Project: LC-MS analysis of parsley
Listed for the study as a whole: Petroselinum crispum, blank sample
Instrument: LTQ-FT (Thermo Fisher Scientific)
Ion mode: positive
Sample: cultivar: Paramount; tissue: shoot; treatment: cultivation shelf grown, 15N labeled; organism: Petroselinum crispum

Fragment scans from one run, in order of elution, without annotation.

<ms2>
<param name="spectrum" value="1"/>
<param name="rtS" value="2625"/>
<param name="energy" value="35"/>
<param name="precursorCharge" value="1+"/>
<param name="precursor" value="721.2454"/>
<mz>271.1276 421.2804 571.3684 589.2855 301.1320 289.1687 403.3164 385.3481 253.1714 487.2222 247.1586 409.2664 703.3958 469.2778 343.2134 273.3207 367.2797 505.1571</mz>
<intensity>1000 617 435 372 224 173 167 135 86 85 62 58 58 47 42 37 31 31</intensity>
</ms2>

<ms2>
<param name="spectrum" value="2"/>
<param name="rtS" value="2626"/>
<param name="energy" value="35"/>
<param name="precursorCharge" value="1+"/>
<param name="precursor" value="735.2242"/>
<mz>691.2925 651.2025 692.2739 652.2820 717.2521 421.2239</mz>
<intensity>1000 488 233 101 59 48</intensity>
</ms2>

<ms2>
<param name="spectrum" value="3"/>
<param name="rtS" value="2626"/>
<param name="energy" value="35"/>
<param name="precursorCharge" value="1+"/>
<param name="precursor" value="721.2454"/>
<mz>271.1711 421.2473 589.3001 571.2941 289.1878 403.2442 301.1299 385.2509 272.1844 572.4002 422.3321 590.3801 253.1941 487.2600 409.1074 247.2297 703.3129 343.1877 273.2297</mz>
<intensity>1000 594 355 305 216 190 180 174 112 103 87 82 74 62 52 41 37 36 31</intensity>
</ms2>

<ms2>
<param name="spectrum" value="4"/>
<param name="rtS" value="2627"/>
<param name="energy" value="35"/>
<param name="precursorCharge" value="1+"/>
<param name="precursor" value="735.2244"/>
<mz>691.2653 651.1918 717.2996 421.2874</mz>
<intensity>1000 515 53 47</intensity>
</ms2>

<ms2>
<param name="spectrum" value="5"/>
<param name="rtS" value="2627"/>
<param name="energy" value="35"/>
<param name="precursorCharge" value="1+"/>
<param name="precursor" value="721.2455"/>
<mz>271.1594 421.2584 589.2371 571.3423 301.1076 289.2557 385.2521 403.4060 409.2051 253.1344 487.3013 703.3901 402.8036 343.1765 247.2010 367.1887 273.2509 469.0900</mz>
<intensity>1000 542 369 363 214 197 146 92 92 81 74 55 49 47 42 39 39 36</intensity>
</ms2>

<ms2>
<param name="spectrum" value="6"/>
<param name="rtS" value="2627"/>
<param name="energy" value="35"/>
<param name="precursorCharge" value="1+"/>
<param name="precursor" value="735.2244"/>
<mz>691.3331 651.2101 692.2984 652.1944 717.2993 421.2426</mz>
<intensity>1000 492 243 111 58 54</intensity>
</ms2>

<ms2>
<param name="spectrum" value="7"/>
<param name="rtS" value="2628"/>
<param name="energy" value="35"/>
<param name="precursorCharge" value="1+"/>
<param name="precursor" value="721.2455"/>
<mz>271.1405 421.2164 589.2778 571.2964 289.1712 403.2552 301.1365 385.2257 272.1715 590.3027 572.3368 422.3001 253.1582 703.2808 487.2314 247.2132 409.1681 302.2052 343.2501 273.1896 367.2300 404.2866 505.2210</mz>
<intensity>1000 597 328 295 218 185 169 162 110 110 98 97 62 52 50 47 46 42 35 35 34 33 30</intensity>
</ms2>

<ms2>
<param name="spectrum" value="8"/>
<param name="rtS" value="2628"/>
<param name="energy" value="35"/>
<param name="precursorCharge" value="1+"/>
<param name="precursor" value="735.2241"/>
<mz>691.3069 651.1885 421.2272 717.4290</mz>
<intensity>1000 550 64 56</intensity>
</ms2>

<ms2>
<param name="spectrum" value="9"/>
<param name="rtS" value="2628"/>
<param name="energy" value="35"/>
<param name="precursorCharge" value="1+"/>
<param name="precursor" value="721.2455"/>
<mz>271.1190 421.2398 571.2889 589.3312 301.1862 289.2701 385.2715 403.3088 409.2866 703.4062 487.1946 253.2596 247.1745 273.1358 588.4171 505.1804</mz>
<intensity>1000 605 365 330 210 208 155 152 90 70 63 42 41 38 38 32</intensity>
</ms2>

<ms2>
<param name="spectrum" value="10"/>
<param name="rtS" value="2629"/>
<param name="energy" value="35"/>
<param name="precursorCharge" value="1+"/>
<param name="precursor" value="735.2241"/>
<mz>691.2756 651.1740 692.2720 652.2115 421.2358 717.2697</mz>
<intensity>1000 496 178 82 54 54</intensity>
</ms2>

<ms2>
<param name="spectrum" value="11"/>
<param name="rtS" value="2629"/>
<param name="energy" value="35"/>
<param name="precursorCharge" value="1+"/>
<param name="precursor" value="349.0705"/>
<mz>245.0360</mz>
<intensity>1000</intensity>
</ms2>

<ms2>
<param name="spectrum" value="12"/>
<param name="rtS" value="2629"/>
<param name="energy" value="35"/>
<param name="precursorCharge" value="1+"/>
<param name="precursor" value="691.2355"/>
<mz>421.2267 559.3099 289.1737 271.2175 541.3436 403.1970 558.4114 385.3769</mz>
<intensity>1000 701 412 320 94 56 50 44</intensity>
</ms2>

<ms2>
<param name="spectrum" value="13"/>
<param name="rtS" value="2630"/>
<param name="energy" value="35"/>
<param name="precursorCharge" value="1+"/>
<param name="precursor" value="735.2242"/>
<mz>691.2742 651.2346 421.1781 717.2320 519.2819</mz>
<intensity>1000 557 78 65 35</intensity>
</ms2>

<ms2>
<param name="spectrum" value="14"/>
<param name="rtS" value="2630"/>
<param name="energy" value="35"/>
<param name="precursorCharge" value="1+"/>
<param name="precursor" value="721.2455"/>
<mz>271.1969 421.1865 589.2248 571.3480 301.1996 289.1240 385.2216 403.3149 253.2149 487.2263 343.2573 247.1588 703.3798 270.2317 469.1193 409.1611 505.3600 286.1720</mz>
<intensity>1000 732 493 413 250 222 166 161 115 77 68 58 53 47 37 34 34 32</intensity>
</ms2>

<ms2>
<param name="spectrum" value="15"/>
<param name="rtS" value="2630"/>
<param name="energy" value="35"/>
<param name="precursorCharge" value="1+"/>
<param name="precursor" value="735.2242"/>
<mz>691.3074 651.2016 692.2896 652.2075 717.2692 421.2670</mz>
<intensity>1000 517 223 107 63 43</intensity>
</ms2>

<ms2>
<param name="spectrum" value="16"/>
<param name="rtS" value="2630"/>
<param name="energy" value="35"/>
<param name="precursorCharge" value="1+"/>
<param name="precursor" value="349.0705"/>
<mz>245.0017</mz>
<intensity>1000</intensity>
</ms2>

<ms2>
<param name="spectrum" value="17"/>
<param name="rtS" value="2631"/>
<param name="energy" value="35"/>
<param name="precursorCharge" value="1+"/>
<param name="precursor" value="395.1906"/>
<mz>377.0024 359.1183 231.0125 349.3149 350.1515 351.1480 248.8919 340.9262 187.0439 273.0172 233.1688 333.0766</mz>
<intensity>1000 167 100 68 57 50 37 36 36 34 32 31</intensity>
</ms2>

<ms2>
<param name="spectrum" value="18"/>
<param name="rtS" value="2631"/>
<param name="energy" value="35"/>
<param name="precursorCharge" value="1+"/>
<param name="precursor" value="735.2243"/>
<mz>691.2884 651.2061 421.2479 717.2471</mz>
<intensity>1000 578 67 58</intensity>
</ms2>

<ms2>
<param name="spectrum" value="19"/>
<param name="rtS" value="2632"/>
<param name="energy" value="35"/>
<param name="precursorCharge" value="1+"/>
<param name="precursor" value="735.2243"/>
<mz>691.3131 651.1901 692.2880 652.2179 717.2234 421.2476</mz>
<intensity>1000 514 190 85 61 49</intensity>
</ms2>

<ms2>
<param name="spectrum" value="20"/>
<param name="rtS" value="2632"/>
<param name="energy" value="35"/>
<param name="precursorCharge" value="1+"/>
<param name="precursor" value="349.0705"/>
<mz>245.0564</mz>
<intensity>1000</intensity>
</ms2>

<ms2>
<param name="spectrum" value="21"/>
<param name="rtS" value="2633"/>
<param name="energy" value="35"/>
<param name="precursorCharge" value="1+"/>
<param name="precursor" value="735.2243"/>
<mz>691.2682 651.1959 717.3117 421.2245</mz>
<intensity>1000 561 69 58</intensity>
</ms2>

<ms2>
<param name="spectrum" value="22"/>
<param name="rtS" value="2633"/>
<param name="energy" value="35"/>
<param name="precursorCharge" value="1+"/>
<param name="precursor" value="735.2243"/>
<mz>691.3463 651.2234 692.2670 652.2053 717.2465 421.2682</mz>
<intensity>1000 526 242 119 65 45</intensity>
</ms2>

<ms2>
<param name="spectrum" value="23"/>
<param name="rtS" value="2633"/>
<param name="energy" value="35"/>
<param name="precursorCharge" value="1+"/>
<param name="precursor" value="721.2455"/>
<mz>271.1687 421.2569 589.2630 571.3227 301.1955 289.2698 403.3670 385.2409 703.4678 487.2878 247.2124 505.1606 409.2386 253.0598 343.1518 367.2338 286.1041</mz>
<intensity>1000 648 420 346 227 215 182 161 79 57 45 45 42 42 39 33 32</intensity>
</ms2>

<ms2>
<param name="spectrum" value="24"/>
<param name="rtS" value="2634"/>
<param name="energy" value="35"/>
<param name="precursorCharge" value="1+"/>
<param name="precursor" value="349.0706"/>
<mz>245.0632</mz>
<intensity>1000</intensity>
</ms2>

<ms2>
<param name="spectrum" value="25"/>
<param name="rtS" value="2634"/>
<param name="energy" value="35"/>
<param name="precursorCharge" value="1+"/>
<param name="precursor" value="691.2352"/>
<mz>421.2397 559.2030 271.0989 289.2618 541.3906 385.2791 403.2768 379.1754 253.1784 673.5519</mz>
<intensity>1000 750 578 387 219 108 97 45 41 35</intensity>
</ms2>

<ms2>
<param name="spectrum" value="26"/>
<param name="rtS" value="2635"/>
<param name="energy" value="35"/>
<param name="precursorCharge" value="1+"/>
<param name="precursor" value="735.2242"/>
<mz>691.2769 651.1852 717.2731 421.2333</mz>
<intensity>1000 535 66 43</intensity>
</ms2>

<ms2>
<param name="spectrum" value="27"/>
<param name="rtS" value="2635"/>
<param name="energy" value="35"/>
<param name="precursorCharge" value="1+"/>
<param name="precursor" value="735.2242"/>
<mz>691.3151 651.2592 692.3038 652.2028 717.2382 421.3209</mz>
<intensity>1000 499 222 95 63 47</intensity>
</ms2>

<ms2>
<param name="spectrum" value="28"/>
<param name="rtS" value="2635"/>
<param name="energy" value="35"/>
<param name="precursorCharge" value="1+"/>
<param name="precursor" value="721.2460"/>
<mz>271.1803 421.2540 589.2453 571.2767 301.0781 289.2577 385.2758 403.2780 703.2431 253.2422 409.2085 487.2250 367.1546 505.2504 619.2266</mz>
<intensity>1000 578 423 325 234 218 178 157 97 72 55 45 43 41 31</intensity>
</ms2>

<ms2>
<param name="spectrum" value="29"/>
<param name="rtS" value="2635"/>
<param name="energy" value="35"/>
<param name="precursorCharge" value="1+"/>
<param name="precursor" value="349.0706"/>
<mz>245.0357</mz>
<intensity>1000</intensity>
</ms2>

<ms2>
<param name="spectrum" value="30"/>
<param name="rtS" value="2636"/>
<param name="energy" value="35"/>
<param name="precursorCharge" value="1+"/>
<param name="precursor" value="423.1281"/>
<mz>261.0841 405.2591</mz>
<intensity>1000 40</intensity>
</ms2>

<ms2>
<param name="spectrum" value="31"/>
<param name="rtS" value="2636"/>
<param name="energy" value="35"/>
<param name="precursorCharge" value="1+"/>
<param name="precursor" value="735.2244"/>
<mz>691.2891 651.2205 717.2933 421.3082</mz>
<intensity>1000 616 66 53</intensity>
</ms2>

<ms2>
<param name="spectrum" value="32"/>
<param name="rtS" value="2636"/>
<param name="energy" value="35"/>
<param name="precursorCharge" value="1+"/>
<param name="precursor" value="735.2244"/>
<mz>691.3150 651.2528 692.2769 652.3001 717.2568 421.3389</mz>
<intensity>1000 545 288 137 65 55</intensity>
</ms2>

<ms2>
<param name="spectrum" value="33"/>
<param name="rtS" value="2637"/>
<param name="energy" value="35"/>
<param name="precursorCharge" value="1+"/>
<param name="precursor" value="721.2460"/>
<mz>271.1662 421.1846 589.2984 571.2795 289.2079 301.1811 403.3317 385.1769 487.2493 703.4826 409.2402 253.1848 343.3109 469.1766 273.2514 505.1891 286.0878 702.5378</mz>
<intensity>1000 638 387 338 236 211 183 149 88 71 70 54 47 41 38 33 32 31</intensity>
</ms2>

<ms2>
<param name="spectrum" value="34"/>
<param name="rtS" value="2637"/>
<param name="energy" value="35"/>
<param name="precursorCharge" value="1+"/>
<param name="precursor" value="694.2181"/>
<mz>461.1829 443.1245 479.1191 339.0422 247.1685 289.1130 393.1339 425.1286 357.1032 675.2529 302.2522 676.2968 271.2013 231.0158 273.1379 423.2598 303.2065 422.2071 561.4799 205.0693 666.4018 321.1121 446.3066 417.1815 315.1378 375.2034 496.7579 437.1103 460.1418 291.2469 517.2091 562.3665 421.2318 411.1248 644.3129 316.9333</mz>
<intensity>1000 613 485 326 284 283 253 236 188 185 175 173 168 148 146 138 126 125 121 116 110 107 104 89 84 82 70 70 63 61 61 53 51 51 49 46</intensity>
</ms2>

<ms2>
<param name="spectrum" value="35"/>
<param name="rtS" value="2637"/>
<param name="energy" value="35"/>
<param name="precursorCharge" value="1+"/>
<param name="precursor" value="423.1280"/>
<mz>261.0810 405.2840</mz>
<intensity>1000 51</intensity>
</ms2>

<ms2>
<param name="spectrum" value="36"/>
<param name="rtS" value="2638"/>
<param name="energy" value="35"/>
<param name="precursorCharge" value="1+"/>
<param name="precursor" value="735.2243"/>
<mz>691.3633 651.2230 717.2706 421.2221 271.1851</mz>
<intensity>1000 535 63 44 35</intensity>
</ms2>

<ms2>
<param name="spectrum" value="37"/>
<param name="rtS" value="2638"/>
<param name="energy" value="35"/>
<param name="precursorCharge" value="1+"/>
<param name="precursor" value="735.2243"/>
<mz>691.3220 651.2402 692.3027 652.2726 717.3074 421.2650</mz>
<intensity>1000 483 129 59 52 50</intensity>
</ms2>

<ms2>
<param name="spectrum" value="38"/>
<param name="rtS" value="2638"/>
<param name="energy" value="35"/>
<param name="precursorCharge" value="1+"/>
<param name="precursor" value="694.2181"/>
<mz>461.1712 443.1064 479.1902 289.2314 247.1590 273.0424 271.2081 339.1342 356.9045 425.0464 392.9683 212.9763 230.9970 478.4806 205.0512 302.1927 675.4648 676.4564 374.9532 303.3012 321.1312 297.1563 644.2608 437.2570 561.3333 446.1670 421.3405 419.1299 666.4520 423.3809 422.2024 377.0334 249.0569 501.2150 495.0709 315.0465</mz>
<intensity>1000 534 393 293 277 266 256 241 233 207 205 149 117 106 100 99 94 94 91 82 79 77 77 75 72 71 66 63 62 62 53 52 51 49 49 44</intensity>
</ms2>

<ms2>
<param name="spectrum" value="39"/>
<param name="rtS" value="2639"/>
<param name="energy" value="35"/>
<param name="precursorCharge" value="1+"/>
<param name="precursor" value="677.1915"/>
<mz>659.2936 658.4798 285.1302 645.4924 463.3745 632.9112 617.5432 633.6609 649.3895 389.8513 603.0660 474.5242 411.4512 257.2953 587.2435 325.2441 213.1592 644.4808 588.5682 329.2496 529.2083 555.4449 500.7804 641.4872 457.4390 591.5310 211.1741 333.2722 647.4443 570.4979 485.5645 270.9103 631.5800 227.2885 284.2959 592.1720</mz>
<intensity>1000 316 277 256 208 203 185 177 173 163 147 138 138 132 129 126 125 122 114 106 105 100 96 82 82 76 73 71 69 66 65 62 59 59 58 55</intensity>
</ms2>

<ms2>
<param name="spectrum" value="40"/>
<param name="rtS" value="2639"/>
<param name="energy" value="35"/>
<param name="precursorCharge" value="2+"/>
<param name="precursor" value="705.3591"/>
<mz>658.3239 667.6281 666.9916 1089.6661 959.5515 659.0994 829.4874 1088.5315 951.6342 653.7592 958.5102 599.2911 950.8663 1090.6354 345.1254 695.7514 601.4968 828.4289 1065.7698 1219.7098 811.5952 960.5439 243.1107 652.9229 696.4868 1218.7319 563.3578 375.3348 952.6443 533.5215 451.3125 830.4697 610.2696 1066.7010 317.1746 648.1551</mz>
<intensity>1000 899 794 391 317 232 221 210 175 170 144 138 125 123 118 115 107 105 89 82 80 77 77 73 67 63 59 56 54 52 52 51 51 50 49 48</intensity>
</ms2>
